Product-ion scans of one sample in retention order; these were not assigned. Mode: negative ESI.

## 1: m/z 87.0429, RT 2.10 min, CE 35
m/z (Th)	Relative intensity
87.0429	100.0
85.8663	0.6

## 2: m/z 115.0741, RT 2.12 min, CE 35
m/z (Th)	Relative intensity
115.0740	100.0
83.0116	6.9
71.0118	4.8
71.0479	2.4
74.0047	1.1
87.1133	0.5

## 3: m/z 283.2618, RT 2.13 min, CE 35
m/z (Th)	Relative intensity
283.2617	100.0
114.0537	2.2
169.0956	0.8

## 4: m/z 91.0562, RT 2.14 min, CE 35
m/z (Th)	Relative intensity
91.0563	100.0
74.9885	64.1
75.9599	4.6
59.9651	2.7
75.9881	2.7

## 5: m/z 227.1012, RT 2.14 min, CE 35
m/z (Th)	Relative intensity
183.1114	100.0
227.1018	59.8
114.0536	27.6
82.0275	19.1
139.1103	17.1
127.0852	16.4
183.1475	11.5
184.1149	9.0
130.0849	7.0
112.0380	6.9

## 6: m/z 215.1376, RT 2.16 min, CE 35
m/z (Th)	Relative intensity
215.1379	100.0
171.1478	52.2
116.0693	40.8
88.0381	11.5
128.0329	7.3
185.0539	6.5
141.0647	5.9
172.1516	5.4
171.0751	4.4
102.0535	4.2

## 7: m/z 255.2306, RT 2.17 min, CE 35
m/z (Th)	Relative intensity
255.2305	100.0
238.1539	2.4

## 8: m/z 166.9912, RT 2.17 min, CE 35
m/z (Th)	Relative intensity
68.9936	100.0
166.9911	5.0

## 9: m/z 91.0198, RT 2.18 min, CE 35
m/z (Th)	Relative intensity
74.9886	100.0
91.0198	22.2
75.9879	5.8
59.9651	5.7
75.9600	4.6

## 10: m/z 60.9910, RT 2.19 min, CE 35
m/z (Th)	Relative intensity
60.9911	100.0

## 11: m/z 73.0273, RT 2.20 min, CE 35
m/z (Th)	Relative intensity
73.0273	100.0
57.9913	0.6

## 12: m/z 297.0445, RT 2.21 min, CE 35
m/z (Th)	Relative intensity
149.0071	100.0
297.0445	86.0
264.9821	53.3
281.0133	27.1
265.9822	9.6
282.9919	9.1
150.0066	7.6
78.9567	6.7
282.0145	5.5
96.9672	3.9

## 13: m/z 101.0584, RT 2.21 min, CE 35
m/z (Th)	Relative intensity
101.0585	100.0
56.9936	2.8
90.9170	0.6

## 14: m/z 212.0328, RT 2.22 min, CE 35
m/z (Th)	Relative intensity
212.0328	100.0
64.9681	1.7
148.1109	1.4
140.9990	1.0
63.9601	1.0
169.0960	0.8
146.0952	0.8

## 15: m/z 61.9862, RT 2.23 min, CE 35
m/z (Th)	Relative intensity
61.9863	100.0
59.0791	1.4

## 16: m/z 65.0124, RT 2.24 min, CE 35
m/z (Th)	Relative intensity
65.0124	100.0
64.0046	1.0

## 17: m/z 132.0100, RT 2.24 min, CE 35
m/z (Th)	Relative intensity
132.0100	100.0
85.0636	34.1
87.0064	19.4
71.0115	18.1
99.0063	14.6
89.0223	5.7
100.0099	3.9
72.9909	3.8
59.0119	3.5
56.8908	2.3

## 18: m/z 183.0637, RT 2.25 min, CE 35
m/z (Th)	Relative intensity
139.0740	100.0
183.0639	62.3
140.0778	7.6

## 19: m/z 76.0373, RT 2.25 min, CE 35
m/z (Th)	Relative intensity
76.0373	100.0
59.9652	3.1

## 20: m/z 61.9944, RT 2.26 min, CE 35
m/z (Th)	Relative intensity
60.9911	100.0
61.9863	43.4

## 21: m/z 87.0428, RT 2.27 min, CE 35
m/z (Th)	Relative intensity
87.0428	100.0
82.8737	0.7

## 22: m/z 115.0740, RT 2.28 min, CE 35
m/z (Th)	Relative intensity
115.0740	100.0
83.0116	19.2
71.0116	16.6
74.0225	3.1
59.0117	1.6
71.0478	1.3
72.0149	0.8
112.0719	0.7
58.9782	0.6

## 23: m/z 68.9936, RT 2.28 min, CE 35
m/z (Th)	Relative intensity
68.9936	100.0
50.0017	0.8

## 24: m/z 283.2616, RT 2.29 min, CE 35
m/z (Th)	Relative intensity
283.2618	100.0
204.0856	0.7
154.0592	0.7
114.0532	0.6

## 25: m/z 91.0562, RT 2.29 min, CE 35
m/z (Th)	Relative intensity
74.9886	100.0
91.0563	37.6
75.9599	5.7
75.9881	4.8
59.9652	4.0

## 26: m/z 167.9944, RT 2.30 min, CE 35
m/z (Th)	Relative intensity
68.9936	100.0
69.9969	3.1

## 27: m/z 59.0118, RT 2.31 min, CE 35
m/z (Th)	Relative intensity
59.0118	100.0

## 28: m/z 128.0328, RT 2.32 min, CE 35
m/z (Th)	Relative intensity
128.0329	100.0
82.0274	3.0
84.0433	0.9

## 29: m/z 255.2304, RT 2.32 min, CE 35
m/z (Th)	Relative intensity
255.2305	100.0
238.1536	4.8
74.0048	4.8
147.9870	3.5
113.9995	2.6
58.9941	2.2
104.9994	1.9
151.9820	1.7
64.9504	1.5
87.0428	1.2

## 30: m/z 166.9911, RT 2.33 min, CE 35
m/z (Th)	Relative intensity
68.9936	100.0
166.9911	5.5

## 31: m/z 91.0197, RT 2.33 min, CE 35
m/z (Th)	Relative intensity
74.9886	100.0
91.0198	23.4
59.9653	3.9
75.9882	3.7
75.9601	3.2

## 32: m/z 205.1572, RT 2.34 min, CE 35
m/z (Th)	Relative intensity
205.1573	100.0
131.0438	5.4
161.0545	1.4
74.0226	1.4
87.0539	0.8

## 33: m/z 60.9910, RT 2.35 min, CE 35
m/z (Th)	Relative intensity
60.9911	100.0
61.0185	3.3

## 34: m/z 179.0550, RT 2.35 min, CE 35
m/z (Th)	Relative intensity
91.0481	100.0
90.0448	61.5
60.0345	51.6
179.0549	40.9
134.0619	27.4
117.0272	27.1
118.0114	22.4
61.0185	21.7
135.0652	12.4
161.0441	8.5

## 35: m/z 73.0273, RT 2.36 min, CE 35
m/z (Th)	Relative intensity
73.0273	100.0
55.9807	0.7

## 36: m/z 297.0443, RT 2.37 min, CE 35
m/z (Th)	Relative intensity
149.0071	100.0
297.0445	78.6
264.9821	52.0
281.0133	25.2
265.9825	9.8
282.9923	9.5
150.0066	8.1
223.0258	4.9
282.0134	4.7
92.9989	3.5

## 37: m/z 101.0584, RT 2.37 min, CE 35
m/z (Th)	Relative intensity
101.0584	100.0
56.9938	7.0
60.9911	1.0
58.0174	0.5

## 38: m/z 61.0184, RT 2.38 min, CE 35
m/z (Th)	Relative intensity
60.9911	100.0
61.0185	4.1

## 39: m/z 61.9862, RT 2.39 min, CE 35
m/z (Th)	Relative intensity
60.9911	100.0
61.9863	60.5
61.0185	7.3

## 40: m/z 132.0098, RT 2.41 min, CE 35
m/z (Th)	Relative intensity
132.0100	100.0
71.0116	4.6
88.0379	4.2
73.0273	3.6
87.0064	3.3
85.0635	3.0
86.0220	2.8
90.0449	2.6
111.8784	2.5
108.9268	2.3

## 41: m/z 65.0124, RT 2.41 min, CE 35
m/z (Th)	Relative intensity
65.0124	100.0
64.0046	1.3
63.9905	1.1
64.9505	0.6

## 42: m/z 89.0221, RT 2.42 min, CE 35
m/z (Th)	Relative intensity
89.0221	100.0
87.0064	1.4
59.0118	1.0

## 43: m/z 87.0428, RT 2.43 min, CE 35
m/z (Th)	Relative intensity
87.0429	100.0
54.8635	1.5
62.2364	1.3

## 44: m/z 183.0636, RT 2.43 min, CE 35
m/z (Th)	Relative intensity
139.0740	100.0
183.0636	53.8
140.0770	8.9
95.9315	2.8
120.0100	2.5
61.9528	2.0

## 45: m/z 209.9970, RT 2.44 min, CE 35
m/z (Th)	Relative intensity
166.0515	100.0
68.9935	52.0
166.9915	50.7
100.0203	44.2
102.0156	18.1
167.0806	15.1
170.9849	14.6
104.9933	14.4
94.8658	12.8
176.0744	11.8

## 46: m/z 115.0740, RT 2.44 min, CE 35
m/z (Th)	Relative intensity
115.0740	100.0
83.0115	20.3
71.0116	13.8
98.0224	6.9
72.0431	2.9
74.0223	1.7
71.0478	1.7
70.0277	1.3
62.9427	0.9

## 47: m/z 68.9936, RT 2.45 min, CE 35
m/z (Th)	Relative intensity
68.9936	100.0
50.0015	2.1

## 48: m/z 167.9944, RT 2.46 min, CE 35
m/z (Th)	Relative intensity
68.9936	100.0
69.9969	2.9

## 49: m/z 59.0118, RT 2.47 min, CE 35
m/z (Th)	Relative intensity
59.0118	100.0

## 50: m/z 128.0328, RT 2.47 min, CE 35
m/z (Th)	Relative intensity
128.0329	100.0
82.0276	3.0
84.0432	0.5

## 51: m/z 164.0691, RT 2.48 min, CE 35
m/z (Th)	Relative intensity
149.0071	100.0
147.0427	38.5
164.0692	22.0
72.0069	13.9
92.9991	5.4
121.0270	4.4
148.0460	4.1
59.0118	3.8
121.0634	3.5
100.0203	3.3

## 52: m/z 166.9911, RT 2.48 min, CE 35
m/z (Th)	Relative intensity
68.9936	100.0
166.9912	6.0

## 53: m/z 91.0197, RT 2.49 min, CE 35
m/z (Th)	Relative intensity
74.9885	100.0
91.0198	30.5
75.9599	5.6
59.9652	4.5
75.9881	3.6
58.9940	3.3

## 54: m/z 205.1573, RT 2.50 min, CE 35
m/z (Th)	Relative intensity
205.1574	100.0
131.0437	1.9
161.0545	0.7
189.1263	0.6

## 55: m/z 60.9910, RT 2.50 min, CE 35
m/z (Th)	Relative intensity
60.9911	100.0
61.0185	13.2
59.9832	0.9

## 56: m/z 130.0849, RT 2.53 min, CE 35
m/z (Th)	Relative intensity
130.0849	100.0
85.0633	1.0
88.0379	0.7
99.0065	0.7
87.0425	0.6
84.0794	0.6

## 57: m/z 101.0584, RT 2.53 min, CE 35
m/z (Th)	Relative intensity
101.0584	100.0
56.9938	11.7
60.9911	4.1

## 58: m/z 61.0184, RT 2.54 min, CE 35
m/z (Th)	Relative intensity
60.9911	100.0
61.0185	10.6
60.0151	0.6

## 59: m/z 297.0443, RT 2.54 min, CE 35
m/z (Th)	Relative intensity
297.0444	100.0
149.0070	94.0
264.9820	45.7
281.0132	30.6
282.9930	8.9
265.9819	7.8
150.0065	6.7
223.0249	6.3
282.0143	4.5
74.9884	3.4

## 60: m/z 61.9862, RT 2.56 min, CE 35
m/z (Th)	Relative intensity
61.9863	100.0
60.9911	85.3
61.0185	12.6

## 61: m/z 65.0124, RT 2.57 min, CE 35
m/z (Th)	Relative intensity
65.0124	100.0
64.0046	0.9
63.9905	0.6

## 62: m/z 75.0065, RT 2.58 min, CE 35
m/z (Th)	Relative intensity
75.0065	100.0
59.9651	46.9
67.9015	8.0
56.1581	7.9
64.6381	6.6
59.2247	6.5
55.6979	6.5
63.3309	6.4
58.6530	6.3
50.4360	6.3

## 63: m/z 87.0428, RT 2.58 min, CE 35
m/z (Th)	Relative intensity
87.0429	100.0
78.1009	0.8
76.9612	0.7

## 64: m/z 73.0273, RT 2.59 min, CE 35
m/z (Th)	Relative intensity
73.0273	100.0
57.9914	1.4

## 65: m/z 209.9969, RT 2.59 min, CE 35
m/z (Th)	Relative intensity
68.9934	100.0
166.9915	69.2
166.0516	67.6
100.0204	23.6
129.9771	16.8
68.9874	16.6
56.9872	16.1
89.9137	15.0

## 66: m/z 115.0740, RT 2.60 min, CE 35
m/z (Th)	Relative intensity
115.0740	100.0
83.0115	20.0
71.0117	14.3
98.0225	6.0
72.0432	3.2
59.0118	1.4
71.0477	1.0
90.9572	0.9
70.0275	0.8

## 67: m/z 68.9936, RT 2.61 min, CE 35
m/z (Th)	Relative intensity
68.9936	100.0
68.0121	1.0

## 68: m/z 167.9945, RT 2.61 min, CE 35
m/z (Th)	Relative intensity
68.9936	100.0
69.9969	3.4

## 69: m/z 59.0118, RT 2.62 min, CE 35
m/z (Th)	Relative intensity
59.0118	100.0
57.9737	0.6

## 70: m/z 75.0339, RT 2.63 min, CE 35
m/z (Th)	Relative intensity
75.0340	100.0
59.9652	7.6
73.0273	4.6
63.8786	3.6
51.1426	3.3
54.0377	3.1
56.8803	2.9
50.8362	2.9

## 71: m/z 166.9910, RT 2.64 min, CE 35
m/z (Th)	Relative intensity
68.9936	100.0
166.9914	5.6

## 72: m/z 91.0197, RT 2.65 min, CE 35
m/z (Th)	Relative intensity
74.9885	100.0
91.0198	28.6
75.9600	5.4
59.9652	5.2
75.9881	3.4

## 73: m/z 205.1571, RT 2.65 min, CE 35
m/z (Th)	Relative intensity
205.1574	100.0

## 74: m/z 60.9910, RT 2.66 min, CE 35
m/z (Th)	Relative intensity
60.9911	100.0
61.0184	2.4

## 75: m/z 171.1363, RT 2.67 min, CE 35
m/z (Th)	Relative intensity
171.1365	100.0
78.9568	20.5
127.0740	5.3
128.0329	4.5
103.0480	1.3
96.9674	1.3
128.0152	0.7
96.9576	0.6
127.0495	0.5

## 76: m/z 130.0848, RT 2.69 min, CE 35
m/z (Th)	Relative intensity
130.0849	100.0
129.0897	0.8

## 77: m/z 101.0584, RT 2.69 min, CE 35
m/z (Th)	Relative intensity
101.0585	100.0
56.9938	14.2
60.9911	6.5

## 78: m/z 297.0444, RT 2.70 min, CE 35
m/z (Th)	Relative intensity
149.0071	100.0
297.0444	84.2
264.9821	57.8
281.0133	25.9
265.9825	11.0
282.9929	9.3
150.0065	6.5
223.0257	5.6
282.0153	5.3
92.9989	3.8

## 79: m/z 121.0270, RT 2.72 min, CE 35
m/z (Th)	Relative intensity
93.0323	100.0
121.0271	56.0
94.0356	7.9

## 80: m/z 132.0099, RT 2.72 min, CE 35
m/z (Th)	Relative intensity
132.0101	100.0
88.0382	33.8
115.9184	29.5
73.0273	9.3
60.0344	9.1
75.0428	8.1
87.0428	8.1
85.0635	6.6
105.0197	6.5
63.9425	5.5

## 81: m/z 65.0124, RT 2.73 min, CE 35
m/z (Th)	Relative intensity
65.0124	100.0
64.0046	1.1
63.9905	0.7

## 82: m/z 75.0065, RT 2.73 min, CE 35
m/z (Th)	Relative intensity
75.0065	100.0
59.9651	14.7
64.4244	7.8
62.7687	7.6

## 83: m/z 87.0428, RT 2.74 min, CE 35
m/z (Th)	Relative intensity
87.0429	100.0
58.9673	0.6

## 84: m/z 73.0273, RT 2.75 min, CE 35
m/z (Th)	Relative intensity
73.0273	100.0
63.4009	1.0
57.9910	0.9

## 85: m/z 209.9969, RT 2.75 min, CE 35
m/z (Th)	Relative intensity
166.9915	100.0
68.9936	86.5
166.0523	38.6
104.9931	20.3
104.9083	17.1

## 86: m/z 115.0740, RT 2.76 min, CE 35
m/z (Th)	Relative intensity
115.0741	100.0
83.0116	23.8
71.0117	11.5
98.0223	2.5
72.0433	2.4
84.0149	2.4
71.0479	1.3
99.0063	0.7

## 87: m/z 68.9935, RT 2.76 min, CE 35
m/z (Th)	Relative intensity
68.9936	100.0
50.0017	0.6
66.0904	0.6
66.9384	0.5

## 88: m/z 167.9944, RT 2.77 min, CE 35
m/z (Th)	Relative intensity
68.9936	100.0
69.9969	3.0

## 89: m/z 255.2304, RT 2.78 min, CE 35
m/z (Th)	Relative intensity
255.2305	100.0
74.0047	2.8
212.1382	1.7
58.9941	1.5
238.1532	1.3
113.9994	1.2
147.9870	1.0
64.9501	0.9
151.9817	0.9
104.9989	0.5

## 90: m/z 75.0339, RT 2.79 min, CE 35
m/z (Th)	Relative intensity
75.0340	100.0
59.9650	17.9
70.2878	9.4
54.6113	9.1
62.3627	8.7

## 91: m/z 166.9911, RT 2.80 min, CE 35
m/z (Th)	Relative intensity
68.9936	100.0
166.9911	6.0

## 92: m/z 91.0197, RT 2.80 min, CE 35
m/z (Th)	Relative intensity
74.9885	100.0
91.0197	30.9
75.9598	6.1
59.9653	4.4
75.9880	3.2

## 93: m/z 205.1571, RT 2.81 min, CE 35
m/z (Th)	Relative intensity
205.1574	100.0
189.1257	0.6

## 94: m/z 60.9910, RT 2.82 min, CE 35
m/z (Th)	Relative intensity
60.9911	100.0
61.0185	1.1

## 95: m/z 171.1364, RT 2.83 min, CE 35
m/z (Th)	Relative intensity
171.1366	100.0
78.9567	4.8
127.0740	4.2
128.0332	0.5

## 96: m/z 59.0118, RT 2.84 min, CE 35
m/z (Th)	Relative intensity
59.0118	100.0
57.9736	1.2

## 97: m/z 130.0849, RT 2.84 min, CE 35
m/z (Th)	Relative intensity
130.0849	100.0
129.0896	1.1

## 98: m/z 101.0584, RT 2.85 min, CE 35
m/z (Th)	Relative intensity
101.0584	100.0
56.9938	12.3
60.9909	4.2
54.9956	0.6

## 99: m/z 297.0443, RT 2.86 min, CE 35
m/z (Th)	Relative intensity
297.0444	100.0
149.0070	83.5
264.9819	47.3
281.0132	27.7
265.9827	9.8
282.9926	7.4
150.0063	5.6
223.0253	5.5
282.0140	5.2
92.9988	3.6

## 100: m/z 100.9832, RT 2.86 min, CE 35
m/z (Th)	Relative intensity
56.9938	100.0
60.9911	34.2

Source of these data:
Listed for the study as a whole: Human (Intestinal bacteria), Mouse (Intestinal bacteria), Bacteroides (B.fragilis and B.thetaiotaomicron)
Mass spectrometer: Thermo Q-Exactive HF
Sample: material: microbial cells; time: 24 h; treatment: 13C-labelled inulin tracer; method: HILIC-HRMS
Title: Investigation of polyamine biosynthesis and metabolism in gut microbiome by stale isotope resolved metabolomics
